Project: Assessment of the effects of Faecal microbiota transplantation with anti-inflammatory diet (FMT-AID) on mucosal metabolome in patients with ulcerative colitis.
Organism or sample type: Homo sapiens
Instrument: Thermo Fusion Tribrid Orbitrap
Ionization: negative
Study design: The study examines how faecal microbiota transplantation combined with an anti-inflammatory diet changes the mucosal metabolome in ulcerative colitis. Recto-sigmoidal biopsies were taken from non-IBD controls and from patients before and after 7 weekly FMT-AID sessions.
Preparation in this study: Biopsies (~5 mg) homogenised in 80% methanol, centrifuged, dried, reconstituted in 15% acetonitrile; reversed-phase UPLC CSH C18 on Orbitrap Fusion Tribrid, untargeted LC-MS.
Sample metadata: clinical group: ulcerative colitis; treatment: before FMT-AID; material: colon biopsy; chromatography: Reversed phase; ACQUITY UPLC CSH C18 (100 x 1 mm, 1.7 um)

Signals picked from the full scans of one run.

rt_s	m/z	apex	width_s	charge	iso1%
185	248.910	9.1e3	69	-	-
185	123.946	8.9e3	101	-	-
185	143.935	8.1e3	69	-	-
185	489.232	7.8e3	37	-	-
185	226.966	7.2e3	66	-	-
185	184.890	7.2e3	60	-	-
185	150.983	6.9e3	25	-	-
187	161.045	1.1e5	178	-	-
187	205.936	2.2e4	92	-	-
187	291.865	1.1e4	67	-	-
187	369.861	1.1e4	66	-	-
187	399.010	9.4e3	96	-	-
187	234.977	8.8e3	78	-	-
187	309.870	7.8e3	37	-	-
189	190.928	6.6e4	94	-	-
189	257.078	3.9e4	21	-	-
189	365.884	2.6e4	85	-	-
189	307.891	2.3e4	67	-	-
189	105.017	2.2e4	85	-	-
189	209.927	1.4e4	73	-	-
189	189.932	1.3e4	107	-	-
189	190.888	1.2e4	171	-	-
189	172.061	1.2e4	64	-	-
189	104.021	1.0e4	96	-	-
191	164.947	4.2e4	96	-	-
191	146.938	3.3e4	78	-	-
191	184.916	2.9e4	307	-	-
191	142.996	2.9e4	94	-	-
191	372.902	2.0e4	66	-	-
191	190.072	1.5e4	25	-	-
191	361.091	1.2e4	12	-	-
191	617.108	9.2e3	44	-	-
191	132.868	8.2e3	57	-	-
191	403.879	8.1e3	43	-	-
191	112.004	7.6e3	112	-	-
191	291.875	6.8e3	27	-	-
193	273.002	6.2e4	160	-	-
193	173.926	3.0e4	98	-	-
193	611.145	2.3e4	18	-	-
193	129.936	1.9e4	96	-	-
193	163.941	1.5e4	92	-	-
193	309.102	1.3e4	179	-	-
193	232.945	1.3e4	99	-	-
193	208.935	1.3e4	87	-	-
193	160.893	1.2e4	220	-	-
193	171.103	8.9e3	48	-	-
193	237.092	8.6e3	12	-	-
193	240.903	8.6e3	37	-	-
193	286.970	8.4e3	46	-	-
193	299.919	8.3e3	67	-	-
193	157.087	8.2e3	94	-	-
193	268.869	7.6e3	39	-	-
193	148.939	7.6e3	14	-	-
193	311.834	7.4e3	59	-	-
193	330.131	7.4e3	9	-	-
193	309.857	7.1e3	27	-	-
194	90.994	3.7e4	7	-	-
194	304.914	3.6e4	98	-	-
194	241.883	2.2e4	73	-	-
194	352.854	2.0e4	59	-	-
194	322.887	1.1e4	67	-	-
194	294.984	9.5e3	71	-	-
194	356.831	9.1e3	53	-	-
194	202.072	8.8e3	44	-	-
194	254.917	8.5e3	39	-	-
194	238.932	7.5e3	16	-	-
194	169.051	7.0e3	37	-	-
196	145.931	1.1e5	302	-	-
196	226.918	2.7e4	92	-	-
196	179.936	2.2e4	75	-	-
196	246.887	2.2e4	179	-	-
196	391.901	1.7e4	96	-	-
196	275.919	1.7e4	76	-	-
196	229.874	1.5e4	85	-	-
198	239.903	1.0e5	94	-	-
198	310.931	5.8e4	75	-	-
198	192.929	5.5e4	94	-	-
198	303.914	4.2e4	87	-	-
198	199.072	3.4e4	23	-	-
198	316.948	2.2e4	73	-	-
198	218.067	1.8e4	21	-	-
198	186.929	1.7e4	83	-	-
198	159.894	1.4e4	233	-	-
198	119.947	1.4e4	57	-	-
198	599.097	1.2e4	57	-	-
198	221.082	1.0e4	279	-	-
198	227.894	9.1e3	71	-	-
198	142.953	8.5e3	59	-	-
198	345.142	7.9e3	20	-	-
198	238.997	7.4e3	27	-	-
198	237.062	6.8e3	37	-	-
198	336.891	6.8e3	48	-	-
200	166.975	3.3e4	183	-	-
200	146.923	2.9e4	87	-	-
200	228.997	2.3e4	121	-	-
200	371.901	2.3e4	69	-	-
200	275.880	1.7e4	83	-	-
200	325.862	1.4e4	80	-	-
200	125.035	1.2e4	92	-	-
200	143.933	1.2e4	66	-	-
200	359.871	1.2e4	60	-	-
200	88.004	1.1e4	451	-	-
200	102.933	1.1e4	39	-	-
200	232.915	1.1e4	71	-	-
200	328.904	9.5e3	60	-	-
200	231.099	9.0e3	18	-	-
201	91.013	4.2e4	18	-	-
201	360.971	3.5e4	112	-	-
201	378.919	2.5e4	69	-	-
201	260.916	1.6e4	87	-	-
201	472.166	1.6e4	14	-	-
201	440.961	1.5e4	34	-	-
201	414.043	1.3e4	55	-	-
201	291.884	1.3e4	87	-	-
201	203.946	1.2e4	69	-	-
201	446.906	1.1e4	51	-	-
201	112.988	8.6e3	18	-	-
201	168.981	8.0e3	94	-	-
201	441.970	7.4e3	32	-	-
201	326.904	7.1e3	32	-	-
201	420.841	6.8e3	55	-	-
203	368.999	8.9e4	160	-	-
203	264.137	3.4e4	14	-	-
203	339.992	2.6e4	114	-	-
203	233.947	1.2e4	85	-	-
203	390.982	1.0e4	91	-	-
203	102.933	9.7e3	21	-	-
203	421.884	9.5e3	55	-	-
203	162.934	9.3e3	57	-	-
203	197.940	7.3e3	41	-	-
205	346.056	1.3e5	83	1	11
205	335.891	4.9e4	89	-	-
205	236.930	2.3e4	99	-	-
205	204.967	1.5e4	85	-	-
205	248.900	1.4e4	64	-	-
205	375.878	1.3e4	67	-	-
205	232.935	7.8e3	37	-	-
205	384.936	7.3e3	53	-	-
205	326.136	6.8e3	16	-	-
205	287.065	6.7e3	7	-	-
207	219.078	4.5e4	14	-	-
207	205.933	1.3e4	73	-	-
207	142.925	9.5e3	50	-	-
207	462.943	8.0e3	28	-	-
207	418.039	7.4e3	30	-	-
207	102.949	7.3e3	48	-	-
207	325.901	7.2e3	41	-	-
209	285.909	1.1e5	92	-	-
209	305.018	4.9e4	91	-	-
209	353.896	3.0e4	85	-	-
209	419.988	2.4e4	43	-	-
209	391.016	1.8e4	44	-	-
209	383.115	1.7e4	9	-	-
209	158.941	1.7e4	78	-	-
209	237.930	1.1e4	89	-	-
209	237.088	1.1e4	50	-	-
209	163.897	8.8e3	44	-	-
209	385.874	6.8e3	21	-	-
210	90.994	3.9e4	14	-	-
210	425.997	2.4e4	32	-	-
210	609.076	2.0e4	23	-	-
210	261.851	1.7e4	85	-	-
210	197.902	1.4e4	83	-	-
210	236.927	1.1e4	92	-	-
210	432.014	1.1e4	44	-	-
210	320.051	7.8e3	39	-	-
212	304.034	4.5e4	23	2	22
212	404.015	4.3e4	46	-	-
212	410.032	3.9e4	43	-	-
212	257.914	2.8e4	91	-	-
212	292.140	1.9e4	18	-	-
212	89.015	1.3e4	21	-	-
212	158.893	9.1e3	83	-	-
212	116.915	8.9e3	235	-	-
212	440.012	8.2e3	34	-	-
212	426.023	7.0e3	34	-	-
214	418.980	3.4e4	44	-	-
214	418.030	2.4e4	34	-	-
214	235.082	2.2e4	11	-	-
214	440.889	1.3e4	64	-	-
214	320.073	1.1e4	23	-	-
214	139.004	9.9e3	115	-	-
214	437.849	9.5e3	51	-	-
214	188.888	8.7e3	78	-	-
214	370.003	8.2e3	66	-	-
214	262.912	7.8e3	55	-	-
214	115.021	7.3e3	59	-	-
216	159.939	7.0e4	197	-	-
216	429.127	4.7e4	14	1	22
216	233.931	3.5e4	98	-	-
216	161.936	3.3e4	188	-	-
216	372.974	2.0e4	34	-	-
216	148.919	1.4e4	96	-	-
216	118.933	1.4e4	476	-	-
216	364.027	1.1e4	43	-	-
216	309.880	6.9e3	14	-	-
217	273.073	1.1e5	9	1	11
217	91.013	4.5e4	21	-	-
217	227.067	3.5e4	9	-	-
217	127.015	3.2e4	412	-	-
217	263.044	2.8e4	11	-	-
217	290.063	2.6e4	11	-	-
217	240.051	2.2e4	57	-	-
217	266.090	2.2e4	14	-	-
217	194.924	2.0e4	92	-	-
217	289.886	1.2e4	82	-	-
217	265.041	9.6e3	7	-	-
217	95.025	8.2e3	117	-	-
217	171.103	6.9e3	27	-	-
219	187.109	1.1e4	12	-	-
219	380.050	7.8e3	11	-	-
219	142.929	7.5e3	62	-	-
219	160.044	7.5e3	16	-	-
221	114.019	1.3e4	455	-	-
221	73.970	7.1e3	12	-	-
223	251.079	1.1e5	9	1	10
223	145.050	8.8e4	36	-	-
223	115.040	7.8e4	439	-	-
223	207.015	7.5e4	151	-	-
223	397.173	4.8e4	9	-	-
223	376.136	3.8e4	14	-	-
223	441.199	2.1e4	14	-	-
223	379.057	2.0e4	37	-	-
223	372.225	1.4e4	9	-	-
223	141.019	1.4e4	387	-	-
223	300.120	1.1e4	18	-	-
223	319.066	9.1e3	7	-	-
223	372.106	8.9e3	23	-	-
223	305.932	8.6e3	20	-	-
223	243.947	8.4e3	60	-	-
223	286.908	8.2e3	57	-	-
223	277.877	7.4e3	16	-	-
223	248.078	7.4e3	30	-	-
225	260.024	4.8e4	41	-	-
225	130.059	1.2e4	448	-	-
225	101.941	1.2e4	103	-	-
225	136.040	1.2e4	156	-	-
225	376.086	9.8e3	78	-	-
225	191.056	7.6e3	12	-	-
226	237.092	6.2e4	11	-	-
226	310.057	9.9e3	62	-	-
226	174.002	7.0e3	28	-	-
228	312.095	5.3e4	11	-	-
228	225.897	2.8e4	91	-	-
228	160.061	2.3e4	12	-	-
228	343.163	1.9e4	12	-	-
228	384.033	1.5e4	37	-	-
228	384.099	1.4e4	7	-	-
228	274.141	1.3e4	69	-	-
228	237.062	7.6e3	25	-	-
228	234.986	7.1e3	25	-	-
228	213.038	7.0e3	11	-	-
228	169.087	6.8e3	44	-	-
230	303.084	9.7e4	9	-	-
230	257.078	6.7e4	9	-	-
230	320.074	4.8e4	7	-	-
230	317.099	4.0e4	11	-	-
230	293.055	2.6e4	9	-	-
230	316.061	2.4e4	7	-	-
230	282.146	1.7e4	14	-	-
230	102.020	1.6e4	394	-	-
230	222.985	1.2e4	99	-	-
230	196.985	1.2e4	78	-	-
230	272.967	9.1e3	66	-	-
230	240.903	7.9e3	12	-	-
232	331.162	5.8e4	11	1	15
232	147.066	4.4e4	12	-	-
232	544.238	3.1e4	9	-	-
232	347.040	9.3e3	44	-	-
232	228.960	9.1e3	64	-	-
232	156.030	8.4e3	131	-	-
232	580.201	8.3e3	7	-	-
233	182.046	4.2e4	12	-	-
233	91.002	3.5e4	14	-	-
233	267.024	1.8e4	12	-	-
233	453.076	9.5e3	18	-	-
233	464.099	8.6e3	11	-	-
235	268.071	1.2e5	9	-	-
235	411.996	1.1e5	9	1	13
235	451.121	1.1e5	16	1	20
235	403.049	8.8e4	12	-	-
235	326.057	7.6e4	9	-	-
235	557.136	6.6e4	9	-	-
235	468.111	3.5e4	7	-	-
235	313.079	3.1e4	9	-	-
235	366.999	3.0e4	9	-	-
235	441.092	2.6e4	9	-	-
235	465.019	2.6e4	12	-	-
235	461.979	2.6e4	9	-	-
235	173.538	2.6e4	32	-	-
235	479.984	2.5e4	11	-	-
235	380.052	1.6e4	12	-	-
235	405.115	1.6e4	5	-	-
235	406.991	1.5e4	11	-	-
235	471.036	1.5e4	12	-	-
235	630.132	1.3e4	7	-	-
235	387.023	1.2e4	11	-	-
235	352.051	1.2e4	11	-	-
235	533.006	9.2e3	9	-	-
235	568.310	8.0e3	32	-	-
237	550.166	1.2e5	7	-	-
237	397.032	1.0e5	12	1	12
237	313.039	7.3e4	9	2	20
237	365.051	4.6e4	9	-	-
237	318.061	3.9e4	11	-	-
237	365.041	3.7e4	11	-	-
237	385.009	3.7e4	11	-	-
237	572.147	3.2e4	7	-	-
237	596.171	3.2e4	7	-	-
237	345.080	3.1e4	11	-	-
237	325.032	3.0e4	12	-	-
237	173.009	2.9e4	18	-	-
237	412.043	2.8e4	11	-	-
237	399.116	2.6e4	7	-	-
237	283.082	2.4e4	11	-	-
237	427.007	2.2e4	11	-	-
237	357.105	2.2e4	9	-	-
237	400.184	1.9e4	28	-	-
237	458.099	1.7e4	9	-	-
237	649.068	1.6e4	11	-	-
237	415.004	1.6e4	7	-	-
237	380.061	1.5e4	9	-	-
237	400.020	1.4e4	14	-	-
237	343.090	1.3e4	7	-	-
237	66.768	1.3e4	9	-	-
237	326.136	1.2e4	16	-	-
237	327.029	1.0e4	7	-	-
237	288.120	7.2e3	11	-	-
239	547.120	6.5e4	7	-	-
239	91.013	4.4e4	20	-	-
239	532.190	4.2e4	9	-	-
239	489.232	3.3e4	9	-	-
239	87.045	2.6e4	12	-	-
239	418.060	2.1e4	12	-	-
239	355.235	1.8e4	27	-	-
239	214.987	1.5e4	9	-	-
239	480.030	1.3e4	11	-	-
239	177.023	1.2e4	16	-	-
239	90.997	1.2e4	41	-	-
239	88.012	1.0e4	266	-	-
240	235.082	6.2e4	9	-	-
240	199.022	3.2e4	14	-	-
240	456.555	2.3e4	20	-	-
240	221.004	1.2e4	7	-	-
240	275.957	1.1e4	7	-	-
240	246.968	9.7e3	11	-	-
240	200.056	8.5e3	50	-	-
240	225.113	8.0e3	115	-	-
240	202.072	6.8e3	16	-	-
242	388.065	3.9e4	254	-	-
242	397.173	3.3e4	12	-	-
242	268.130	3.2e4	37	-	-
242	400.111	2.8e4	30	-	-
242	399.200	2.7e4	7	-	-
242	160.007	2.6e4	28	-	-
242	408.153	2.1e4	20	-	-
242	418.097	1.8e4	57	-	-
242	270.110	1.3e4	11	-	-
242	196.985	1.1e4	34	-	-
242	438.163	1.1e4	20	-	-
244	486.221	8.3e4	9	1	22
244	340.152	5.4e4	21	-	-
244	173.539	3.7e4	16	-	-
244	126.031	1.9e4	403	-	-
244	337.036	1.4e4	9	-	-
244	251.976	1.3e4	62	-	-
244	211.072	1.1e4	9	-	-
244	128.072	8.8e3	14	-	-
244	422.093	8.7e3	11	-	-
244	71.014	7.8e3	46	-	-
244	169.087	7.4e3	20	-	-
246	207.078	1.3e5	11	1	9
246	275.065	6.2e4	12	-	-
246	190.051	5.3e4	11	-	-
246	412.192	3.2e4	28	-	-
246	497.114	2.5e4	9	-	-
246	434.072	2.2e4	41	-	-
246	433.171	2.0e4	12	-	-
246	472.169	2.0e4	9	-	-
246	465.174	1.8e4	9	-	-
246	119.947	8.8e3	16	-	-
246	329.183	8.0e3	20	-	-
246	208.935	7.6e3	16	-	-
246	142.925	7.4e3	14	-	-
248	300.120	9.3e4	11	1	12
248	266.090	5.4e4	9	-	-
248	369.131	3.9e4	12	-	-
248	308.162	2.1e4	18	-	-
248	319.066	2.0e4	7	-	-
248	471.221	1.7e4	9	-	-
248	495.185	1.2e4	23	-	-
248	189.067	1.1e4	11	-	-
248	189.040	1.0e4	12	-	-
248	186.929	9.6e3	76	-	-
248	452.168	9.1e3	9	-	-
249	315.084	4.1e4	11	-	-
249	609.108	3.8e4	7	-	-
249	316.061	3.7e4	9	-	-
249	655.114	3.1e4	7	-	-
249	344.040	2.8e4	62	-	-
